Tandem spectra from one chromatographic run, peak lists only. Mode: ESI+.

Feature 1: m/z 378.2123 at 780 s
top	99.025	115.117	157.136	360.316	361.162
high	96.996	101.120	113.061	248.090	318.310	343.297
mid	95.086	111.078	125.065	137.143	141.146	153.180	171.096	179.170	180.908	195.104	205.229	287.245	301.208	311.208	319.332	342.302	369.291

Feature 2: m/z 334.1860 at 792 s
top	316.240	317.207
high	99.137	109.143	113.127	149.146	157.188	167.056	169.200	215.198
mid	111.125	123.151	125.104	131.096	137.140	139.082	141.138	155.088	185.033	189.233	203.224	204.078	217.225	243.096	274.197	290.313	298.303	299.194

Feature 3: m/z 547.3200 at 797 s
top	529.423	530.355
high	417.238	489.397	528.640
mid	305.129	331.169	345.205	359.189	373.197	401.391	433.309	459.473	469.449	470.529	473.407	487.442	488.578	501.245	503.322	511.241	512.222	538.291
low	283.142	295.284	371.182	443.235	486.542

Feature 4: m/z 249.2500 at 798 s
top	132.086
high	118.131
mid	231.167
low	203.191	221.182

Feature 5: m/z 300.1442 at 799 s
top	283.170
high	282.247
mid	199.182	200.150	222.967	240.179	254.282	258.137	264.191	265.155	272.327
low	155.178	169.144	173.189	179.231	225.115	241.127	242.085	268.247

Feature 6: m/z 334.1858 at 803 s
top	317.218
high	97.133	99.131	101.111	113.067	115.095	131.076	149.098	157.087	169.099	171.057	215.188	299.144	316.363
mid	109.087	111.084	123.113	125.141	139.161	141.009	167.106	183.049	203.259	225.120	257.148	260.233	274.193	298.246

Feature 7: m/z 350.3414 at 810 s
top	171.103	218.140
high	86.077	332.205	333.217
mid	99.044	111.107	115.096	143.024	157.054	182.223	248.194	290.063	292.163	314.336
low	112.136	135.084	144.162	149.078	154.202	195.191	196.153	238.294	247.298	265.857	294.187	304.234	308.230

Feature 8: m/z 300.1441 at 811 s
top	283.140
high	282.205
mid	123.122	199.204	200.205	237.246	254.267	265.145
low	225.158	239.240	255.969	258.085	264.250

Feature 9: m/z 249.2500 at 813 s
top	132.116
high	118.110	231.124
low	187.226	189.140	191.214	203.223

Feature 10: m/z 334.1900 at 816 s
top	316.259	317.203
high	99.071	101.073	113.127	115.122	155.193	157.083	167.109	169.079	171.033	215.269	299.247
mid	111.103	123.135	131.069	137.122	139.022	140.949	143.141	149.155	187.168	203.041	217.224	267.201	271.290	274.240	298.255

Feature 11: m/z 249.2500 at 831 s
top	132.148
high	118.131
mid	231.199
low	189.150	203.254

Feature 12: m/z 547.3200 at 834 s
top	529.364
high	487.213	489.246	530.407
mid	305.157	323.207	359.291	361.254	415.276	417.330	433.335	447.164	453.290	459.235	485.552	503.457	511.090	512.265	528.417
low	209.076	309.242	341.131	343.200	403.252	443.159	471.253	473.393	525.166

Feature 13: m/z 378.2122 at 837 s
top	99.111	157.141	360.329	361.183
high	101.066	111.144	113.099	115.074	141.066	195.205	248.139	318.082	343.256	359.288
mid	85.118	95.115	137.036	139.110	142.180	155.072	159.185	165.069	227.134	231.210	261.194	278.258	320.183	327.187

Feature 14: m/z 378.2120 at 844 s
top	360.283	361.258
high	97.048	99.087	101.111	111.147	113.060	115.098	123.054	139.141	157.183	248.244	318.275	343.150
mid	121.020	125.125	138.081	141.130	142.122	151.100	195.181	231.179	289.361	290.155	293.050	315.040	327.257	362.022

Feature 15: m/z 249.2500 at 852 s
top	132.161
high	118.117
mid	231.175
low	187.222	189.137	203.167	207.221

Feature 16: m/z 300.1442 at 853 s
top	283.190
high	282.240
mid	199.067	200.118	223.170	240.091	254.205	265.242	281.251
low	169.158	211.135	225.210	237.226	241.030	255.273	258.321	264.212

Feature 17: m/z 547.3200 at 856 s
top	529.370	530.294
high	417.201	489.310
mid	287.064	303.217	305.163	311.171	323.203	361.180	399.184	401.191	427.115	435.218	453.180	459.319	473.130	487.111	501.423	503.342	511.329	512.304	528.287	538.057
low	271.188	309.223	343.232	345.226

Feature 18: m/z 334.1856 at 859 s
top	317.236
high	97.106	99.033	101.029	113.088	115.105	123.139	149.050	157.031	167.056	168.990	171.177	299.129	315.705
mid	95.052	109.068	111.131	124.921	131.124	153.129	204.157	215.131	225.115	229.057	257.269	271.200	274.137	289.345

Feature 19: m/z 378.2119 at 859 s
top	99.001	360.260	361.200
high	97.105	101.113	113.088	115.093	123.134	141.158	157.088	318.085	320.187	343.196	359.335
mid	107.068	109.077	111.100	137.094	138.991	143.043	171.193	177.071	195.036	247.096	248.093	293.216	336.254	369.393

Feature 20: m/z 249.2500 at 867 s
top	132.136
high	118.109
mid	231.141
low	189.172	203.232	207.086

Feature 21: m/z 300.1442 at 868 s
top	283.242
high	282.215
mid	199.174	200.146	240.267	254.110	265.126
low	101.040	229.056	237.187	242.041	258.101	264.168	281.325

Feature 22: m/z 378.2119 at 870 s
top	360.184	361.192
high	99.098	111.124	113.063	115.140	123.108	137.144	157.147	318.211
mid	101.081	109.054	127.125	141.137	142.114	159.168	171.095	181.225	183.191	195.202	231.206	248.238	276.259	301.294	320.345	331.915	342.264	343.104

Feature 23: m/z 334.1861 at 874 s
top	316.279	317.152
high	97.092	101.052	113.116	115.134	149.076	157.114	167.035	169.151	171.133	215.185	299.214
mid	109.146	123.109	125.122	127.055	131.064	152.967	155.176	183.189	187.103	257.132	271.275	274.221	277.292	278.226	288.216

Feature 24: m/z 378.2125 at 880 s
top	99.050	360.334	361.174
high	97.064	115.141	123.067	141.154	157.045	318.204	343.230
mid	101.041	109.111	111.090	112.996	139.011	143.113	155.091	159.085	195.132	196.108	231.221	248.205	290.185	301.276	332.213	336.073	342.212	369.352

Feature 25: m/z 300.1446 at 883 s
top	283.116
high	282.162
mid	199.097	200.070	223.099	240.078	254.226	265.171	281.321
low	143.109	170.193	206.172	253.309	255.023	264.114

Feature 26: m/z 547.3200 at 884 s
top	529.401	530.354
high	487.179	489.280
mid	123.112	133.137	229.162	292.957	303.189	305.282	361.186	399.301	413.479	417.217	427.268	435.422	447.350	459.439	469.227	471.334	473.195	485.369	501.542	511.498	512.383	515.252	528.627	538.296

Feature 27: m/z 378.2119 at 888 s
top	360.256	361.248
high	97.077	99.026	113.079	115.147	141.139	155.051	157.084	195.152	230.988	248.273	318.096	343.280	359.255
mid	125.138	127.077	131.059	137.050	139.023	151.164	159.118	171.202	196.109	290.358	320.196	334.153	342.373

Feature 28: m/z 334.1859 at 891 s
top	317.175
high	97.079	99.128	101.103	112.964	115.102	169.138	171.077	257.074	299.259	316.171
mid	109.124	111.128	123.097	131.096	139.045	145.047	149.087	151.120	152.173	157.104	183.138	215.224	225.143	259.105	263.262	289.157	297.972

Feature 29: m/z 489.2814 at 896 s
top	377.234	471.380	472.307	480.887
high	317.132	327.228	328.275	335.194	401.358	429.136	431.300	453.239	454.318	470.536
mid	245.146	283.280	285.339	287.254	303.092	359.258	385.434	399.489	412.437	413.312	443.456	444.489	445.349	457.250

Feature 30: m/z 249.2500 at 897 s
top	132.154
high	118.086
mid	231.079
low	191.080	203.132

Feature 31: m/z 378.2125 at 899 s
top	97.031	99.004	157.074	360.244	361.153
high	101.087	111.107	113.150	115.096	123.146	141.162	195.164	248.187	318.168	342.411	343.208	359.416
mid	85.077	93.096	95.126	151.144	155.182	231.282	264.112	301.375	316.347	320.306	327.201

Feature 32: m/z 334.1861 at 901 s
top	101.139	169.058	317.231
high	99.115	109.014	111.113	113.118	115.097	123.024	125.055	143.062	149.064	151.153	157.116	167.082	171.174	204.220	274.141	299.190	315.713
mid	131.099	141.159	155.202	203.161	215.176	229.066	257.057	271.131

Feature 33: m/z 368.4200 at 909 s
top	350.313
high	308.243	327.174	351.236
mid	88.101	106.124	165.192	181.143	189.190	195.099	197.053	223.204	237.155	238.201	251.026	252.132	254.194	267.159	268.160	307.301	309.317	310.220	322.250	326.268	332.310	333.298
low	175.111	276.343

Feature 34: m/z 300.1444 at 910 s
top	283.141
high	282.233
mid	199.175	200.210	240.201	254.143	264.190	265.228
low	198.231	212.225	223.222	225.162	236.225	255.187	272.339

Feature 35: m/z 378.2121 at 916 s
top	360.307	361.222
high	97.100	111.122	113.026	115.048	123.046	141.116	157.017	248.145	318.194	343.220	359.441
mid	98.133	107.148	109.092	131.065	179.156	185.135	195.212	196.120	231.153	289.257	290.299	319.301	320.302	327.277	342.251

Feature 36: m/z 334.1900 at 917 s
top	317.136
high	97.111	149.018	169.105	171.190	215.119	299.285	316.185
mid	85.111	111.128	115.130	123.075	125.130	127.089	131.062	155.141	157.149	167.120	179.179	187.046	229.167	243.278	249.214	257.162	271.268	274.052	278.066
low	192.225

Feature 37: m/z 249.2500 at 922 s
top	132.130
high	118.105
mid	231.154

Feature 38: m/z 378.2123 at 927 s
top	360.078	361.097
high	99.094	111.076	113.074	115.080	123.074	141.133	157.090	248.209	343.224
mid	100.139	101.111	121.140	125.059	127.074	133.102	142.109	151.117	159.069	195.160	289.297	301.206	315.320	318.217	320.118	341.367	369.436

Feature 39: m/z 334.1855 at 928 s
top	316.188	317.157
high	99.005	113.144	115.063	149.034	157.083	167.172	169.151	171.147	298.907
mid	111.078	123.048	125.099	127.118	130.991	141.111	153.099	155.191	165.145	191.198	203.168	210.965	215.106	241.180	272.132	274.186	325.265

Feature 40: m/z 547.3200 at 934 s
top	529.409	530.356
high	417.260	489.245
mid	215.239	305.128	345.241	346.174	347.229	359.218	401.247	415.315	427.419	433.252	459.233	471.275	473.279	486.682	487.382	501.320	503.288	510.788	511.624	512.440	528.448	538.254
low	254.993	339.243

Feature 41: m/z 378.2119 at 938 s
top	157.045	360.438	361.311
high	111.145	113.130	115.109	141.174	248.254	318.345	343.301	359.313
mid	83.020	95.107	119.041	125.114	133.116	135.048	151.117	155.121	171.178	177.167	239.298	266.169	273.306	315.371	320.225	334.291	336.170

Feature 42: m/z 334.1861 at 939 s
top	317.172
high	97.100	101.107	113.119	115.019	149.096	157.075	167.059	169.166	171.154	299.004	316.309
mid	99.126	111.113	125.092	139.043	151.114	153.134	155.179	159.201	186.969	189.109	203.220	241.224	257.144	259.079	271.271	274.307

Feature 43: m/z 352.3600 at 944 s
top	334.265	335.250
high	292.106
mid	145.045	170.155	171.120	173.192	194.217	195.141	216.080	218.162	219.095	220.208	222.208	239.063	264.205	266.238	270.271	278.266	282.332	289.349	290.208	294.153	306.163	316.290	317.364	324.274	333.380

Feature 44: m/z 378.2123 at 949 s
top	98.997	157.029	360.279	361.215
high	95.091	100.982	113.089	115.081	195.153	231.055	248.095	318.028	343.241
mid	85.118	125.141	131.158	137.099	139.131	142.166	159.147	274.873	293.292	295.293	311.134	320.322	325.206	332.338	342.275

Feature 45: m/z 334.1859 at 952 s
top	317.279
high	97.058	99.117	101.108	113.136	115.154	157.181	171.185	215.071	316.344
mid	111.151	123.155	137.150	139.093	141.154	149.127	163.127	167.125	185.010	202.237	208.142	225.212	229.176	243.308	274.246	276.223	299.019	306.177

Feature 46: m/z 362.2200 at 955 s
top	345.152
high	99.026	132.128	157.134	344.350
mid	97.043	101.039	111.137	113.121	115.115	123.040	127.152	133.160	141.121	232.159	250.270	259.198	260.269	285.213	287.287	295.246	302.201	327.277
low	95.123	125.115	181.147	299.150	345.773

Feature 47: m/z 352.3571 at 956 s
top	334.262	335.355
high	171.161	292.232
mid	101.127	109.131	172.218	173.208	179.193	204.170	205.181	207.193	210.083	218.195	220.225	222.261	264.163	265.203	282.181	288.265	289.154	293.121	294.107	306.237	307.262	310.089	316.352	317.344

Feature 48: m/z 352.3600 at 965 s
top	334.279	335.338
high	220.183	292.183	316.269
mid	113.049	123.123	172.153	173.110	218.100	219.156	221.056	222.171	248.211	250.287	263.982	270.207	275.047	282.163	290.276	291.193	293.364	294.144	306.292	308.112	310.374	317.367	333.214

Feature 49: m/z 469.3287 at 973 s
top	469.324
high	451.342
mid	329.111	409.248	450.376	452.323
low	123.049	209.063	213.078	223.073	225.056	237.167	239.080	251.141	253.091	265.191	267.079	281.235	297.159	309.176	337.236	339.223	352.951	381.174	411.270	423.354	427.372	433.277

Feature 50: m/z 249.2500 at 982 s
top	132.082
high	118.118
mid	231.147
low	189.089	203.155

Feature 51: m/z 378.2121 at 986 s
top	99.085	360.303	361.259
high	97.116	101.072	113.076	115.012	141.138	157.090	248.161	290.298	318.216	342.205	343.148
mid	85.024	95.111	107.108	109.081	123.145	125.163	137.047	139.169	171.199	191.108	196.196	287.227	332.350	370.135

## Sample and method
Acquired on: LTQ Velos ETD
Run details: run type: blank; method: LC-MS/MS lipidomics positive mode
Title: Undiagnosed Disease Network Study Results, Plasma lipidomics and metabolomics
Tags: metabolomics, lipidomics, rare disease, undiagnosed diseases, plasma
